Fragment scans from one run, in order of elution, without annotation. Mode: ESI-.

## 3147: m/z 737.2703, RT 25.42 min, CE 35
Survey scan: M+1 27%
m/e = 397.2017, 426.0743, 607.3144, 608.5800, 654.3173, 657.2687, 659.4125, 677.3638, 692.4822, 701.5506, 720.8496, 721.5806
Relative = 999, 14, 36, 12, 17, 15, 20, 22, 22, 17, 14, 26

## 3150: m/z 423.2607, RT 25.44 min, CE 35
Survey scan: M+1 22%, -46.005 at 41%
m/e = 157.0449, 158.1752, 167.1972, 173.0712, 173.9777, 174.9674, 211.2008, 224.0610, 235.9915, 241.0506, 242.9434, 243.8095, 259.7646, 261.1534, 273.1516, 285.0429, 288.9372, 294.1806, 300.0668, 308.2032, 310.9674, 322.3925, 325.1430, 331.0259, 333.3245, 335.0880, 336.2489, 339.2263, 343.0944, 351.2627, 360.9518, 377.2050, 379.2066, 385.2309, 405.0710, 406.0580
Relative = 27, 42, 66, 147, 29, 20, 347, 19, 15, 22, 17, 33, 12, 622, 32, 40, 19, 34, 44, 575, 38, 65, 25, 56, 77, 122, 999, 43, 44, 67, 81, 46, 587, 24, 167, 70

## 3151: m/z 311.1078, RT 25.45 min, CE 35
m/e = 112.8474, 114.9748, 116.1230, 128.9950, 145.0437, 145.9916, 180.9446, 217.1363, 218.9063, 237.0134, 239.0729, 243.2463, 245.1818, 248.9480, 265.1376, 267.2029, 275.2079, 293.1688
Relative = 11, 39, 25, 37, 49, 717, 29, 999, 19, 13, 47, 184, 519, 29, 56, 18, 41, 36

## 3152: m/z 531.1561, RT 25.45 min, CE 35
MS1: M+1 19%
m/e = 159.1290, 206.0748, 260.8489, 291.0463, 307.0690, 325.9012, 363.2141, 368.9890, 383.3978, 384.1955, 397.1313, 402.7607, 412.3270, 416.4261, 444.1930, 465.4613, 485.2775, 485.9836, 487.0898, 495.7700, 512.1000, 513.4427, 514.3602
Relative = 105, 94, 164, 70, 169, 54, 627, 346, 309, 120, 125, 194, 219, 137, 49, 59, 255, 185, 180, 104, 120, 999, 92

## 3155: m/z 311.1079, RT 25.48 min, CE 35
m/e = 113.0164, 114.9701, 129.0113, 145.1198, 146.0967, 181.0875, 217.1929, 218.9828, 239.1562, 243.1852, 245.1077, 265.1306, 267.1103, 275.1909, 293.2438
Relative = 13, 22, 19, 59, 830, 72, 999, 13, 39, 326, 608, 42, 11, 36, 21

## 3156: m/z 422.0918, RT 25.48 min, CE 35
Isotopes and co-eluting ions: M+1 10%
m/e = 158.0022, 172.9146, 260.0251, 334.0341, 335.0884, 404.1860
Relative = 12, 22, 41, 13, 999, 18

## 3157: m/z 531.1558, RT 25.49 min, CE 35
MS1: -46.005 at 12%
m/e = 225.0645, 290.9277, 343.4263, 368.2089, 370.2628, 371.2626, 374.9698, 382.0527, 383.1635, 397.2371, 411.0765, 412.8056, 421.4134, 435.3336, 439.2021, 443.0441, 457.5066, 458.8764, 470.6683, 485.2697, 487.5637, 495.3704, 499.5095, 501.1908, 513.2410, 514.3425, 516.7799
Relative = 94, 111, 68, 216, 137, 151, 946, 84, 428, 603, 78, 154, 284, 285, 100, 548, 131, 237, 558, 752, 85, 443, 142, 322, 948, 999, 68

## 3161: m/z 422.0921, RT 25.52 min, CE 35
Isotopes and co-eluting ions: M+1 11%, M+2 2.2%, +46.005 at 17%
m/e = 158.0088, 172.9534, 260.0426, 335.0867
Relative = 12, 37, 55, 999

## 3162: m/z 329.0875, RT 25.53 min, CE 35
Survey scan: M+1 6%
m/e = 95.0429, 101.0552, 104.9967, 108.0572, 112.9220, 119.0285, 121.8643, 123.0340, 125.0501, 130.8975, 139.1284, 143.0189, 146.9734, 148.9710, 159.0348, 161.0680, 167.0121, 168.0958, 175.1661, 178.8349, 196.9204, 225.8786, 230.8025, 237.0829, 282.0564, 283.0288, 284.8996, 292.9590, 310.3774, 311.1384
Relative = 15, 71, 90, 37, 173, 190, 11, 38, 41, 46, 12, 76, 34, 999, 21, 71, 77, 16, 19, 60, 38, 13, 10, 27, 19, 179, 40, 17, 15, 77

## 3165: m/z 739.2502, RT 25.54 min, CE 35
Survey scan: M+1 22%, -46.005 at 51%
m/e = 316.2768, 397.2171, 515.0191, 545.6970, 622.6184, 641.4393, 653.1003, 659.2653, 695.2919
Relative = 15, 999, 19, 22, 25, 12, 18, 15, 11

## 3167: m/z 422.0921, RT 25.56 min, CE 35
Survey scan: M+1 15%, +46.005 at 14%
m/e = 173.0407, 260.0420, 335.0914
Relative = 32, 55, 999

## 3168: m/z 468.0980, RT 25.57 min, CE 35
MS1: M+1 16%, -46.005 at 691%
m/e = 177.1026, 179.1436, 208.2109, 210.0046, 245.1138, 248.0465, 254.0955, 258.8979, 305.9806, 313.2444, 334.3516, 335.1237, 341.2189, 345.0374, 351.2424, 363.2034, 377.2650, 382.0058, 394.3922, 395.6996, 421.3347, 422.3665, 424.2306, 435.8376, 449.4835
Relative = 210, 187, 97, 143, 89, 134, 311, 180, 253, 316, 165, 104, 464, 331, 188, 309, 180, 710, 175, 188, 999, 689, 539, 271, 785

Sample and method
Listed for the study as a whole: Petroselinum crispum, blank sample
Acquired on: LTQ-FT (Thermo Fisher Scientific)
Sample: cultivar: Paramount; treatment: cultivation shelf grown, 34S labeled; tissue: root; organism: Petroselinum crispum
Data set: LC-MS analysis of parsley
